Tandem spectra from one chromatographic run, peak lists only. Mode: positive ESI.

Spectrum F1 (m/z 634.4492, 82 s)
Main peaks (>25%): [634.455]
Other peaks (<25%): [89.062 165.088 491.274 547.270 617.414]

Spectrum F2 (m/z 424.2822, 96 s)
Main peaks (>25%): [239.149 407.260]
Other peaks (<25%): [89.061 133.093 151.094 155.009 303.956 325.280 362.957 407.338]

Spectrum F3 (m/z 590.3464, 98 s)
Main peaks (>25%): [590.344]
Other peaks (<25%): [88.115 510.438]

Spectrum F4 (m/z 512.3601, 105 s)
Main peaks (>25%): [512.361]
Other peaks (<25%): [89.059 177.111 184.073 185.076 186.083 256.965 327.203 494.332 495.398]

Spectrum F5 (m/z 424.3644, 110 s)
Main peaks (>25%): [239.148 407.318 407.340 424.364]
Other peaks (<25%): [133.083 215.995 259.981 325.298]

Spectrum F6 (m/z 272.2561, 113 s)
Main peaks (>25%): [98.975 254.249 272.259]
Other peaks (<25%): [169.910 213.938 255.146]

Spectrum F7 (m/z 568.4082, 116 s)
Main peaks (>25%): [510.354]
Other peaks (<25%): [184.073 492.342 568.408]

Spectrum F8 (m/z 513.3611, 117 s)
Main peaks (>25%): [513.362]
Other peaks (<25%): [184.069 186.082]

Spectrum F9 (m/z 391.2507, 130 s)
Main peaks (>25%): [149.024]
Other peaks (<25%): [167.033 279.158 372.900]

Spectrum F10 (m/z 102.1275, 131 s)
Main peaks (>25%): [60.083 102.130]
Other peaks (<25%): [60.047]

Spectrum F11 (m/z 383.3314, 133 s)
Main peaks (>25%): [172.983 262.996 322.987 339.005 383.337]
Other peaks (<25%): [180.977]

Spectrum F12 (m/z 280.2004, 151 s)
Main peaks (>25%): [98.975 99.978 149.027 159.030 220.090]
Other peaks (<25%): [158.996 160.001 160.038 202.050 219.055]

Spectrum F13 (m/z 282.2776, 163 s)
Main peaks (>25%): [282.276]
Other peaks (<25%): [84.086 100.967 101.951 135.116 139.010 143.152 180.979 265.194 265.251]

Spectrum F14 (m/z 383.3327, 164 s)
Main peaks (>25%): [322.992 383.329]
Other peaks (<25%): [130.932 172.978 174.925 218.923 256.959 298.811 339.000 339.030]

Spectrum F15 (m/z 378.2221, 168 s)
Main peaks (>25%): [378.221]
Other peaks (<25%): [165.072 180.079 182.094 204.940 256.963 257.968 279.092 317.893 363.193]

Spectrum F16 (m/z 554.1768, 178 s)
Main peaks (>25%): [355.069 371.104 554.171]
Other peaks (<25%): [223.067 267.004 281.053 537.146]

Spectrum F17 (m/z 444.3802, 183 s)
Main peaks (>25%): [310.211 444.382]
Other peaks (<25%): [59.064 100.112 175.918 309.205]

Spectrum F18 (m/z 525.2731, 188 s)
Main peaks (>25%): [465.250]
Other peaks (<25%): [367.283 391.218 421.022 465.232 525.276]

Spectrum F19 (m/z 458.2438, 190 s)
Main peaks (>25%): [458.241]
Other peaks (<25%): [205.999 324.181]

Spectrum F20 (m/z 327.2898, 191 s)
Main peaks (>25%): [98.985 174.993 327.287]
Other peaks (<25%): [251.004]

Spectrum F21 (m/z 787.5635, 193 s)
Main peaks (>25%): [443.265 787.569]
Other peaks (<25%): [397.291 665.206 727.546]

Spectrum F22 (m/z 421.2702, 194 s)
Main peaks (>25%): [113.002 256.994 338.970 421.271]
Other peaks (<25%): [94.989 169.027 256.972 360.959]

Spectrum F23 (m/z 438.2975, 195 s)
Main peaks (>25%): [169.026 421.272 438.297]
Other peaks (<25%): [113.001]

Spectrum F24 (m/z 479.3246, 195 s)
Main peaks (>25%): [479.320]
Other peaks (<25%): [59.062 59.071 88.111 88.117 89.118]

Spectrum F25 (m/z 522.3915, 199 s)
Main peaks (>25%): [102.129 132.140 522.392]
Other peaks (<25%): [100.113]

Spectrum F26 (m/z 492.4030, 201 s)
Main peaks (>25%): [102.129 492.406]
Other peaks (<25%): [100.110 325.211 363.169 419.235 475.302]

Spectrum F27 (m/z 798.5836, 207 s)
Main peaks (>25%): [391.285 798.584]
Other peaks (<25%): [149.021 279.159 408.301]

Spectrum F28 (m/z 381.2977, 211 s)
Main peaks (>25%): [172.942 214.989 381.295]
Other peaks (<25%): [214.862 216.940 222.973 260.946 276.992 320.985]

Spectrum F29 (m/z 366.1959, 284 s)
Main peaks (>25%): [279.094]
Other peaks (<25%): [88.115 236.949 349.307 366.198]

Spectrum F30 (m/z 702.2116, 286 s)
Main peaks (>25%): [355.072 371.102 429.092 702.212]
Other peaks (<25%): [223.064 267.003 281.049 341.016 445.119 667.176]

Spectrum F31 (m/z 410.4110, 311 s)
Main peaks (>25%): [393.294]
Other peaks (<25%): [59.064 88.115 149.022 149.030 150.028 167.037 262.990 280.158 350.070]

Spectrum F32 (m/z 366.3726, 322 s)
Main peaks (>25%): [279.093 366.374]
Other peaks (<25%): [88.114 121.101 201.048 201.063 349.341]

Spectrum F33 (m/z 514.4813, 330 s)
Main peaks (>25%): [514.478]
Other peaks (<25%): [88.115 100.113]

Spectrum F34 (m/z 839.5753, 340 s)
Main peaks (>25%): [579.534]
Other peaks (<25%): [449.364 821.424 822.539]

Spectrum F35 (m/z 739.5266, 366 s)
Main peaks (>25%): [556.503 680.496]

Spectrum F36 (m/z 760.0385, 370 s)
Main peaks (>25%): [534.526 579.526 760.030 760.047]
Other peaks (<25%): [579.551 579.573 700.487]

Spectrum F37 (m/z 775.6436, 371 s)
Main peaks (>25%): [717.590]
Other peaks (<25%): [184.073 775.643]

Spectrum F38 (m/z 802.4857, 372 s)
Main peaks (>25%): [802.495]
Other peaks (<25%): [136.929 445.202 532.221 532.249 715.454 715.486]

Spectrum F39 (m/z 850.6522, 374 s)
Main peaks (>25%): [850.651]
Other peaks (<25%): [100.113 327.292 579.533 789.484 789.509 790.496]

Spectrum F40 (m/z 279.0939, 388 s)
Main peaks (>25%): [158.994 159.031 219.052]
Other peaks (<25%): [98.970 98.980]

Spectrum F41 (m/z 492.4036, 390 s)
Main peaks (>25%): [102.129 492.396]
Other peaks (<25%): [363.178 419.231 475.292 475.305]

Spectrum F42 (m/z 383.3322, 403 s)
Main peaks (>25%): [322.987 339.007 383.329]
Other peaks (<25%): [59.066 98.974 180.977 202.915]

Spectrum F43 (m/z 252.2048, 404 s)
Main peaks (>25%): [210.157 235.173 252.203]
Other peaks (<25%): [102.131 117.063 123.060 126.068 150.026]

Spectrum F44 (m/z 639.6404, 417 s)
Main peaks (>25%): [639.639]
Other peaks (<25%): [88.113 264.271 504.523 516.509 534.515 552.528]

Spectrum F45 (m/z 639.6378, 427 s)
Main peaks (>25%): [534.526 639.639]
Other peaks (<25%): [88.114 264.269 504.513 516.510 552.537]

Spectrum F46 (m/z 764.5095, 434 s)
Main peaks (>25%): [184.074 185.077 579.533]
Other peaks (<25%): [125.001 186.077 743.542]

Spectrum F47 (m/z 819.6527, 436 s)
Main peaks (>25%): [579.531 720.556 759.502]
Other peaks (<25%): [310.222 429.239 446.198 489.254 716.465 758.515 819.665]

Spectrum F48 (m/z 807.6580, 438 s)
Main peaks (>25%): [579.534 720.551 807.657]
Other peaks (<25%): [327.289 580.535 763.604]

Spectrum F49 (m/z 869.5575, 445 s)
Main peaks (>25%): [784.582 869.560]
Other peaks (<25%): [579.532 601.520 725.507]

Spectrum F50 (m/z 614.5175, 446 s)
Main peaks (>25%): [614.513]
Other peaks (<25%): [100.112 281.011 281.029 358.069 473.269 532.321 532.338 563.333 579.374]

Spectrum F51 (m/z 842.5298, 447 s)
Main peaks (>25%): [579.540 725.517 784.574 784.602 806.442]
Other peaks (<25%): [601.518 782.469]

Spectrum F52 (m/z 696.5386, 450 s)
Main peaks (>25%): [581.538]
Other peaks (<25%): [579.528 580.530 679.525]

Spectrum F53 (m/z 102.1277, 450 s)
Main peaks (>25%): [102.130]
Other peaks (<25%): [58.067 59.897 60.048 60.084]

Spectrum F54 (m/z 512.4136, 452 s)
Main peaks (>25%): [512.418]
Other peaks (<25%): [89.061 327.209]

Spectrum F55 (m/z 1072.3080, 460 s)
Main peaks (>25%): [1072.307]
Other peaks (<25%): [281.054 341.022 355.071 371.103 429.086 445.122 503.109 519.140 1037.265]

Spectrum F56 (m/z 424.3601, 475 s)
Main peaks (>25%): [239.146 424.364]
Other peaks (<25%): [88.112 239.156 303.934 363.981 407.338]

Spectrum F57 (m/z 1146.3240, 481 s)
Main peaks (>25%): [1146.322]
Other peaks (<25%): [266.996 281.048 341.017 355.070 371.099 429.087 445.118 503.103 1111.293]

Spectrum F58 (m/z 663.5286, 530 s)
Main peaks (>25%): [495.264 551.323 607.384 663.525]
Other peaks (<25%): [383.141 439.203 562.391 576.413 576.435 607.408]

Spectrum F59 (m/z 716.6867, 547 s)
Main peaks (>25%): [716.684]
Other peaks (<25%): [59.061 59.070 88.111 356.982 446.202 699.584]

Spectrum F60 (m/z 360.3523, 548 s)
Main peaks (>25%): [360.351]
Other peaks (<25%): [73.032 105.035 127.045 145.053 163.074 325.106 343.118 343.161]

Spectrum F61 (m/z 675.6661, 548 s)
Main peaks (>25%): [640.629]
Other peaks (<25%): [360.352 658.640 675.667]

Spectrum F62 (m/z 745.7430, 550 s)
Main peaks (>25%): [745.735]
Other peaks (<25%): [88.080 88.111]

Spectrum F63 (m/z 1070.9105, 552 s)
Main peaks (>25%): [413.265 680.619 1070.899]

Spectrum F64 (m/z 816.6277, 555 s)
Main peaks (>25%): [756.608]
Other peaks (<25%): [337.241 696.587 756.515 816.624]

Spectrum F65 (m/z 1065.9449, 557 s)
Main peaks (>25%): [360.348 391.281 640.637 1065.932]
Other peaks (<25%): [640.594 675.665 675.682]

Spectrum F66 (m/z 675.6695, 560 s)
Main peaks (>25%): [640.628]
Other peaks (<25%): [360.352 658.636 675.665]

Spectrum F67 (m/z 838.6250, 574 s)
Main peaks (>25%): [761.501 773.541 838.622]
Other peaks (<25%): [521.248 549.287 759.087 791.550 803.553 803.592 821.616]

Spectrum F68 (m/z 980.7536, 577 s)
Main peaks (>25%): [963.725 980.755]
Other peaks (<25%): [281.051 291.232 347.256 355.069 429.090 655.490]

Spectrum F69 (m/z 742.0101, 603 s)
Main peaks (>25%): [577.855 742.011]
Other peaks (<25%): [102.130 467.419 496.425 524.462]

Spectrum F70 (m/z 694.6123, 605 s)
Main peaks (>25%): [579.535 694.609]
Other peaks (<25%): [457.365 485.400 677.510 677.582]

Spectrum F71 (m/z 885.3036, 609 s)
Main peaks (>25%): [580.829 581.837 612.884 613.892]
Other peaks (<25%): [579.820 582.838 611.881]

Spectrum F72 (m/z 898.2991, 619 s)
Main peaks (>25%): [898.299]
Other peaks (<25%): [593.837 594.842 595.852 596.868 597.857 609.863 610.875 611.865 612.875]

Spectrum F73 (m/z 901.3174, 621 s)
Main peaks (>25%): [596.857 901.319]
Other peaks (<25%): [595.847 597.865 612.885 613.885 614.888]

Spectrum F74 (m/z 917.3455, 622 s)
Main peaks (>25%): [612.886 613.893 917.346]
Other peaks (<25%): [611.878 614.898]

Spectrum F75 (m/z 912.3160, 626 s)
Main peaks (>25%): [607.849 608.856 609.863 912.313]
Other peaks (<25%): [606.843 610.874 611.877 612.884 613.892]

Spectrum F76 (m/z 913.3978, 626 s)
Main peaks (>25%): [608.860 609.866 610.872 611.879 612.884]
Other peaks (<25%): [607.856 613.890 614.894]

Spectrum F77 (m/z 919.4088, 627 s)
Main peaks (>25%): [613.891 614.895]
Other peaks (<25%): [612.883 615.898]

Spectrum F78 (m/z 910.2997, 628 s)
Main peaks (>25%): [910.302]
Other peaks (<25%): [605.842 606.848 607.854 608.864 609.863 610.871 610.902 611.870 611.896]

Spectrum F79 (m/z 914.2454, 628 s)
Main peaks (>25%): [609.868 610.870 611.878 612.880]
Other peaks (<25%): [608.857 612.909 613.886 613.912 614.898 914.232]

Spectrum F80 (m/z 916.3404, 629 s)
Main peaks (>25%): [611.878 612.884 916.338]
Other peaks (<25%): [610.873 613.889 614.896 913.402]

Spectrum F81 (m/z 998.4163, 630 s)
Main peaks (>25%): [998.416]
Other peaks (<25%): [100.115 938.338]

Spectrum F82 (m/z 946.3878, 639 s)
Main peaks (>25%): [946.385]
Other peaks (<25%): [609.867 610.873 611.881 612.877 641.924 642.930 643.938 644.945 645.949]

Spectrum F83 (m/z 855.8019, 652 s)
Main peaks (>25%): [855.800]
Other peaks (<25%): [579.535 585.520 585.546]

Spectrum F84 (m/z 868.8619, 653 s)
Main peaks (>25%): [579.534 580.538 581.541]

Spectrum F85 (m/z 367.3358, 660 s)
Main peaks (>25%): [263.015 280.097 367.336]
Other peaks (<25%): [88.115 104.990 161.131 279.095]

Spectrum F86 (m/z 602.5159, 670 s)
Main peaks (>25%): [602.510]
Other peaks (<25%): [88.112 133.091 212.119 416.264 417.234 555.255]

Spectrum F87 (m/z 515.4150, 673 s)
Main peaks (>25%): [329.222 455.222 515.421]
Other peaks (<25%): [88.113 143.015 437.211]

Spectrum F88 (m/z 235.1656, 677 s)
Main peaks (>25%): [113.958 131.958 179.100]

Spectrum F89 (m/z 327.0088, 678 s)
Main peaks (>25%): [98.986 250.999 327.012]
Other peaks (<25%): [80.977 88.110 88.118 174.991 204.939]

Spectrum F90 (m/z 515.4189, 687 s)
Main peaks (>25%): [455.230 515.417]
Other peaks (<25%): [88.112 437.221]

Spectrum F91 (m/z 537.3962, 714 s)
Main peaks (>25%): [537.397]
Other peaks (<25%): [282.052]

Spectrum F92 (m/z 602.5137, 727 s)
Main peaks (>25%): [88.114 212.115 517.194 525.229 537.257 602.506]
Other peaks (<25%): [417.242 417.259 542.325 583.923]

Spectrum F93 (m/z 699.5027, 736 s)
Main peaks (>25%): [579.531 601.515]

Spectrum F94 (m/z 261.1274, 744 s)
Main peaks (>25%): [261.129]
Other peaks (<25%): [140.007 141.007 200.931 243.975]

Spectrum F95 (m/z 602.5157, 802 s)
Main peaks (>25%): [88.112 212.120 525.220]

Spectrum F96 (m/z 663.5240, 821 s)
Main peaks (>25%): [439.198 495.266 551.333 562.405 576.421 607.384]
Other peaks (<25%): [439.214 525.885 551.363 607.399]

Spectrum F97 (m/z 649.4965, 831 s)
Main peaks (>25%): [562.402 649.502]
Other peaks (<25%): [88.114]

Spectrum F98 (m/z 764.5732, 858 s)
Main peaks (>25%): [764.570]
Other peaks (<25%): [88.115 102.129 579.530 579.553 704.192]

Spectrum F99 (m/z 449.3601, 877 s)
Main peaks (>25%): [59.063]

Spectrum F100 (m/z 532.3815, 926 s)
Main peaks (>25%): [515.416 532.385]
Other peaks (<25%): [143.014 329.211 515.361]

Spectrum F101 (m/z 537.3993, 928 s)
Main peaks (>25%): [537.393]
Other peaks (<25%): [281.056 282.046 504.106]

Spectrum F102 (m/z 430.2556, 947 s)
Main peaks (>25%): [102.128 262.989 344.985]

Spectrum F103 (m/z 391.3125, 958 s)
Main peaks (>25%): [149.024]
Other peaks (<25%): [71.088 113.134 121.030 167.034 261.149 279.159]

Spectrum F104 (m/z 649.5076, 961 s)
Main peaks (>25%): [562.402 649.502]
Other peaks (<25%): [88.110]

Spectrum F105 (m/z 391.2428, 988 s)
Main peaks (>25%): [149.023]
Other peaks (<25%): [71.087 113.133 121.029 167.034 261.150 279.159]

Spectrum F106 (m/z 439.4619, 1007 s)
Main peaks (>25%): [88.111 352.204 352.344 378.998 439.463]
Other peaks (<25%): [107.967 318.967 352.369]

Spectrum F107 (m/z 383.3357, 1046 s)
Main peaks (>25%): [322.991 383.333]
Other peaks (<25%): [88.117 198.959 256.961 262.974 339.007]

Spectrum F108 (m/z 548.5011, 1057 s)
Main peaks (>25%): [419.357 475.413 489.258 548.501]
Other peaks (<25%): [88.114 102.123 107.052 149.059 167.072 317.102]

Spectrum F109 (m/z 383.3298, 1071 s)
Main peaks (>25%): [383.329]
Other peaks (<25%): [130.931 158.904 164.921 216.966 218.945 280.908 296.923 322.994 339.012]

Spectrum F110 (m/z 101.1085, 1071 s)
Main peaks (>25%): [101.109]
Other peaks (<25%): [55.058 56.059 59.064 59.073 83.089 84.092]

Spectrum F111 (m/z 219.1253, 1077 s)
Main peaks (>25%): [98.977 158.994 159.033]
Other peaks (<25%): [54.988 54.995]

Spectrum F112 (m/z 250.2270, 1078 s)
Main peaks (>25%): [208.179 250.225]
Other peaks (<25%): [123.081 124.085 166.132 167.154]

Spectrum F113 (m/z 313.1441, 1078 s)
Main peaks (>25%): [149.025 313.145]
Other peaks (<25%): [91.054 91.064 205.088]

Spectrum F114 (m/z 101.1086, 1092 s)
Main peaks (>25%): [59.063 101.109]
Other peaks (<25%): [56.059 84.090]

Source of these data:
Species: Rattus norvegicus
Study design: Rats selectively bred for low (LCR) or high (HCR) running capacity were sampled at rest or after 10 minutes of exercise. Mitochondria isolated from gastrocnemius muscle were profiled by lipidomics-style LC-MS. The design compares exercise versus rest and the two lines.
Method: positive mode
Material: lipid standards
Run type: standard
Data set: Metabolomics Workbench ST000671 - GNPS - LCR/HCR rat mitochondrial study
Repository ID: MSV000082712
